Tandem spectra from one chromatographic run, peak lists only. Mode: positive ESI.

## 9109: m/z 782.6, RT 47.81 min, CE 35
337.3   56
502.4   1000
520.2   347
586.7   48
597.3   89
599.7   101

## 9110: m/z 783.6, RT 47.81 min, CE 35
426.9   109
502.4   1000
503.4   136
520.4   738
521.2   145
588.6   65
598.5   57
599.4   53
659.7   59

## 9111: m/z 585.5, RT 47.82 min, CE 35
199.3   45
313.3   52
333.3   51
335.3   66
337.3   67
341.4   45
395.3   52
407.3   60
433.3   56
443.4   61
461.4   80
469.4   46
473.5   65
475.5   249
487.4   82
493.3   605
501.4   62
511.3   296
515.5   65
529.4   61
549.3   74
567.4   1000

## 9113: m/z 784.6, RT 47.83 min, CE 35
229.1   205
469.4   108
502.4   589
503.6   422
504.4   722
520.2   1000
522.3   220
525.5   54
553.3   166
615.7   154
643.7   167
645.2   107

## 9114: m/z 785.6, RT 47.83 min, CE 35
275.2   63
337.3   167
364.8   215
443.2   308
497.3   49
502.3   701
503.3   738
504.3   1000
505.5   647
520.5   410
521.5   221
522.5   448
523.6   588
525.4   44
536.2   232
602.7   294

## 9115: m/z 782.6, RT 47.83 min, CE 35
443.1   91
502.3   1000
502.9   113
519.4   118
520.5   297
597.4   66
599.4   159

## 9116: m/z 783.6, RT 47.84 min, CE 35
235.5   180
470.4   81
500.1   68
502.4   1000
503.4   272
520.3   706
521.3   124
571.3   62
599.6   115
723.3   103
764.8   52

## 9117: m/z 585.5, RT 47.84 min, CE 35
213.3   48
307.4   72
309.3   57
335.3   68
337.4   91
355.4   58
395.4   48
411.4   53
423.4   57
433.4   50
447.4   53
461.4   50
473.4   54
475.3   232
487.4   101
493.4   452
501.5   85
503.3   60
511.3   260
515.4   82
549.5   76
567.4   1000

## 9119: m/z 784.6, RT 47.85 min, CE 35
502.3   1000
503.1   88
504.3   457
520.1   341
521.4   168
522.3   291
643.5   227

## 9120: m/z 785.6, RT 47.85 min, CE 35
307.3   61
332.2   72
373.3   48
387.1   68
462.3   44
469.3   99
502.4   520
503.3   271
504.4   1000
505.5   158
520.4   318
521.4   187
522.3   199
523.1   98
525.4   52
553.1   80
601.4   49
644.5   113

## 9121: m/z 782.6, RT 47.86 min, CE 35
307.3   49
385.2   89
443.3   59
470.3   70
502.4   1000
520.4   289

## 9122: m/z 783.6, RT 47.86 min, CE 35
502.3   1000
503.5   140
520.4   521
521.2   152
525.0   178
588.3   42
599.4   244
615.3   62
626.4   54

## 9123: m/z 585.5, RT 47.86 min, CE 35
255.3   74
309.3   66
335.3   60
349.4   60
381.4   43
383.3   42
423.3   47
433.3   55
445.4   50
449.3   44
457.4   43
461.3   77
475.4   230
487.3   99
489.2   45
493.5   380
501.4   83
503.3   47
511.4   232
529.3   69
549.5   61
567.4   1000

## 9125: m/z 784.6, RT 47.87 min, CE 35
336.5   180
344.0   86
387.3   60
486.0   112
502.3   717
503.5   195
504.4   351
520.2   1000
522.0   65
601.7   89
643.6   163
763.5   73

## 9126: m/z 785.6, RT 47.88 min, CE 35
241.5   133
294.1   46
316.9   88
318.4   212
360.6   88
388.3   71
389.0   244
444.0   161
500.2   151
501.8   351
502.6   306
504.0   610
504.9   970
505.8   99
520.1   1000
521.2   172
523.3   103
525.2   94
600.3   123
602.6   260
645.1   371

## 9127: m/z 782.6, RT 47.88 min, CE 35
244.3   71
502.3   1000
520.4   643
598.5   77
599.7   54

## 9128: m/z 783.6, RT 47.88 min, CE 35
384.9   54
502.5   642
520.4   1000
521.3   110
599.4   170
600.5   56
642.1   68
682.5   121

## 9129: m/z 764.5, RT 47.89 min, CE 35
335.5   75
567.4   175
585.4   1000
623.4   140
729.2   109

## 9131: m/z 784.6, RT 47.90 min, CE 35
320.9   89
502.6   418
503.5   318
504.3   1000
520.5   384
522.4   156
643.4   158

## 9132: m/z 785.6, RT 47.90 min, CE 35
377.0   133
443.1   81
469.2   86
502.4   1000
503.3   490
504.4   568
505.3   931
520.5   523
521.5   360
522.5   644
536.7   169
553.4   112
569.0   178
602.1   137
644.1   160
646.0   213

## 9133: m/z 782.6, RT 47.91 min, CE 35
403.2   77
443.2   76
502.4   1000
503.6   115
520.4   488
588.5   86
597.6   152
599.3   203

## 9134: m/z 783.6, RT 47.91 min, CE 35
314.6   61
502.2   1000
503.1   59
519.9   277
520.5   483
521.3   178
544.2   79
599.3   96
600.2   96

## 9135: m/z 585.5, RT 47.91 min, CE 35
215.3   43
255.3   46
307.4   54
309.3   51
337.3   59
381.2   55
383.4   43
395.4   76
419.4   42
447.5   46
457.4   57
461.4   65
473.4   75
475.5   256
487.4   91
489.5   48
493.4   514
501.3   66
511.4   271
529.4   107
549.4   60
567.4   1000

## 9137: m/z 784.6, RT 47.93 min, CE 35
240.3   79
445.2   283
502.4   1000
503.5   90
504.4   439
520.4   177
521.6   48
522.5   179
525.1   205
601.5   155

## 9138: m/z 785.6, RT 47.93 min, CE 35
307.3   52
392.3   180
400.4   47
443.3   122
502.5   1000
503.4   272
504.4   487
505.5   850
520.3   225
522.3   376
602.4   152

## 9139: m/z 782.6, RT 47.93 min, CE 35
251.1   116
396.4   58
502.2   1000
520.3   891
568.5   107
569.5   58
587.6   58
599.5   160
602.3   122

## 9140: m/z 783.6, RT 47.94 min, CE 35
502.4   1000
503.4   337
520.3   681
521.7   133
600.6   168
754.7   59

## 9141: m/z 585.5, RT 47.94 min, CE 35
299.3   63
309.3   58
335.4   51
337.4   60
341.3   69
355.4   56
409.3   58
429.4   56
447.3   58
461.4   83
473.4   80
475.4   234
487.4   88
493.5   573
501.4   107
511.5   268
515.3   77
529.4   68
531.5   54
543.4   53
549.4   77
567.3   1000

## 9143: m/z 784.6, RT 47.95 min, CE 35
263.3   44
387.2   133
419.3   158
443.3   82
502.1   680
503.5   114
504.3   801
520.5   1000
521.6   189
522.5   177
601.1   136
643.0   144

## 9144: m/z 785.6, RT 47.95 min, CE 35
293.2   46
308.1   80
335.9   209
359.1   49
445.7   110
447.0   40
454.3   115
469.1   60
502.4   601
503.5   308
504.5   1000
505.6   90
520.5   138
521.3   234
522.3   528
523.3   183
601.5   154
644.0   266
644.6   301

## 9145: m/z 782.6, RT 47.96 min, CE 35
306.4   59
308.3   62
309.3   122
502.3   1000
517.9   173
520.1   305
587.5   42
621.1   68

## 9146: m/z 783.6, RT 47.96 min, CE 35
345.3   191
443.4   216
502.4   1000
503.8   88
520.4   888
521.2   237
599.6   81
670.6   66

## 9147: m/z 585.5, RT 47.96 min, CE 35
213.3   48
307.2   44
309.3   50
331.3   42
335.3   66
341.3   43
395.3   43
443.4   43
447.4   50
461.3   58
469.4   41
473.4   51
475.4   184
487.4   105
489.4   54
493.4   520
501.5   66
511.4   162
515.4   65
529.4   99
549.5   74
567.4   1000

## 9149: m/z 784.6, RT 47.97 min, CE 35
452.6   86
503.6   78
504.4   1000
519.9   145
520.6   74
522.1   155
600.4   84
601.8   82
643.2   184

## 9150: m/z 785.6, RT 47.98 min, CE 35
247.2   203
290.1   315
293.1   189
317.3   122
325.7   52
335.2   265
342.4   122
443.2   270
502.4   1000
503.6   682
504.3   206
505.1   907
520.2   839
521.4   56
522.2   742
535.2   384
601.3   127
602.7   197
707.5   230

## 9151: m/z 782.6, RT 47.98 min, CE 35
308.2   128
501.0   157
502.3   710
503.5   48
520.2   1000
570.0   210
599.4   297
764.5   49

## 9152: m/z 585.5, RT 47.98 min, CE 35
213.3   81
269.3   48
307.3   55
309.3   62
333.4   47
335.3   79
341.4   67
377.2   48
381.4   56
461.3   62
473.5   57
475.4   214
487.4   65
489.5   71
493.4   561
501.3   69
503.4   47
511.4   253
515.3   84
529.4   55
549.3   76
567.4   1000

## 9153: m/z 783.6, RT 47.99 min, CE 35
500.8   63
501.4   104
502.2   1000
503.1   283
520.5   695
521.4   290
583.4   82
599.4   154
611.6   166

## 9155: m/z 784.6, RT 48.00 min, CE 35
359.4   62
368.6   173
445.1   241
446.2   110
502.4   936
504.1   701
520.1   1000
521.3   294
522.1   983
522.7   287
601.7   158
645.5   411

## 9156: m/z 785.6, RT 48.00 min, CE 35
221.3   101
230.8   57
484.7   187
502.4   822
503.5   496
504.4   639
505.5   420
519.2   47
520.3   500
522.2   1000
524.8   116
535.3   180
601.3   403
602.7   147
643.2   77
644.8   253
645.4   146

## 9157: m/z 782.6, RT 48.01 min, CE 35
318.0   285
502.4   1000
520.5   292
599.0   45
643.5   158

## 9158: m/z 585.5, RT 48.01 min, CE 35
203.1   48
213.3   47
309.3   77
335.4   43
355.4   61
381.3   41
395.3   45
415.2   44
435.3   44
447.4   58
461.3   67
473.4   70
475.5   194
487.3   70
489.3   57
493.4   429
501.3   87
511.3   229
515.4   52
529.3   80
549.4   58
567.4   1000

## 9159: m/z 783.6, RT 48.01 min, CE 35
319.1   48
502.3   1000
503.3   693
513.1   81
520.5   599
599.4   205

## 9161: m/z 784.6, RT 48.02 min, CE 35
331.0   184
502.5   67
503.2   293
504.4   1000
520.4   411
521.3   302
522.5   235
601.2   416

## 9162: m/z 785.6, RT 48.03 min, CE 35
331.4   80
359.4   53
387.5   86
469.1   58
502.7   956
504.2   1000
505.3   339
520.2   433
522.3   653
553.2   63
601.4   156
643.3   84
644.2   52
645.1   597

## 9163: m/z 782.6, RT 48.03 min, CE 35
245.0   115
299.2   110
502.4   1000
520.5   557
599.4   84
670.9   261

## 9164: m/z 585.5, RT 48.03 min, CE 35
307.4   58
309.3   48
337.3   51
381.4   54
383.5   56
395.3   49
409.4   47
447.4   55
457.3   44
461.4   90
473.4   66
475.3   266
487.3   83
489.4   75
493.4   553
501.3   56
511.3   249
515.4   65
529.4   111
549.5   58
557.4   51
567.5   1000

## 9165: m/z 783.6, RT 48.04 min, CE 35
502.5   903
503.4   490
520.3   1000
521.3   75
599.6   99
626.2   51
669.8   150

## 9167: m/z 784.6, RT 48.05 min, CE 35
289.5   55
387.3   174
443.0   115
502.3   1000
503.4   562
504.4   811
520.4   226
521.6   341
522.3   485
600.5   107
601.7   59
604.8   290

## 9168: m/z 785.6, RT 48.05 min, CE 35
264.9   110
307.4   151
387.3   60
392.6   52
445.5   102
497.3   105
502.4   657
504.5   1000
505.4   428
520.2   600
521.3   74
522.4   184
554.5   50
599.6   48
602.6   84

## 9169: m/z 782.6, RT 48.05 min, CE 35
258.2   119
310.6   209
340.4   72
352.6   54
386.3   204
443.5   54
500.6   110
502.3   859
520.4   1000
586.3   62
587.5   206

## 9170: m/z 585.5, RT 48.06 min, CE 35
241.3   50
309.4   63
335.3   68
337.3   90
341.4   54
381.4   54
419.4   45
437.5   45
447.3   53
457.5   72
461.3   85
473.3   70
475.3   230
487.5   120
489.4   44
493.4   605
501.2   95
511.4   290
515.4   66
529.4   116
549.4   94
567.4   1000

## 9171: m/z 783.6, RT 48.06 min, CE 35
338.3   63
443.4   52
446.0   57
502.4   1000
503.2   86
520.3   432
521.5   140
558.3   65
599.3   161
600.6   57
642.2   52

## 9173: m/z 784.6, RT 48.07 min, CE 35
307.4   158
502.2   441
504.1   1000
520.3   489
521.0   200
522.4   501
643.5   147

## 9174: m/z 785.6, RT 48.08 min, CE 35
315.3   123
491.0   78
502.3   844
503.4   527
504.5   1000
505.5   417
520.1   451
521.1   69
522.6   234
523.5   150
525.2   50
552.9   50
601.6   186
602.4   53
762.2   64

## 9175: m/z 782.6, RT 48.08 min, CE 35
308.0   114
317.2   77
337.2   64
414.4   116
443.1   51
502.3   1000
520.0   109
520.6   289

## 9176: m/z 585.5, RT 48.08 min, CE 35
309.3   55
327.3   45
335.2   59
337.2   56
351.3   42
355.3   52
367.3   41
395.4   58
447.4   47
461.3   65
473.4   76
475.4   246
487.3   77
489.4   50
493.3   506
501.4   82
511.3   229
515.4   90
529.4   61
543.2   41
549.4   45
567.4   1000

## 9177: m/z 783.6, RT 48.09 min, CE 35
269.5   49
446.3   98
501.7   375
502.4   1000
503.3   308
520.4   600
521.3   99
599.5   49

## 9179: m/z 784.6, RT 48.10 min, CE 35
317.5   100
341.2   62
502.3   384
503.5   271
504.2   1000
519.6   105
520.5   97
522.4   264
601.3   52
612.2   252
643.4   346
766.4   174

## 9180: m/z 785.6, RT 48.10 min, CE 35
317.1   62
445.0   94
446.2   53
502.4   886
503.4   83
504.4   1000
505.2   358
506.3   69
507.5   79
520.2   341
521.8   157
523.2   237
600.7   83
646.5   75

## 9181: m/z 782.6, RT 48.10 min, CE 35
500.6   156
502.5   1000
520.5   902
599.6   100

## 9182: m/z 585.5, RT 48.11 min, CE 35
309.4   85
337.3   46
355.3   43
381.4   50
395.4   62
447.4   44
461.4   102
475.4   230
487.5   70
489.3   55
493.4   494
501.4   118
511.3   236
515.4   70
529.4   49
543.5   45
549.5   54
567.4   1000

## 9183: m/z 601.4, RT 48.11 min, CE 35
203.3   45
209.3   65
221.2   225
237.3   60
301.2   40
361.5   41
375.4   92
385.2   40
393.3   113
421.3   59
491.3   229
509.3   397
565.4   130
583.3   1000

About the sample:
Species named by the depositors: Spinacia oleracea
Instrument: LTQ-FT (Thermo Fisher Scientific)
Sample: cultivar: Kurohaminstarland; organism: Spinacia oleracea; tissue: leaf
Data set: Comparison of leaf metabolites among spinach varieties
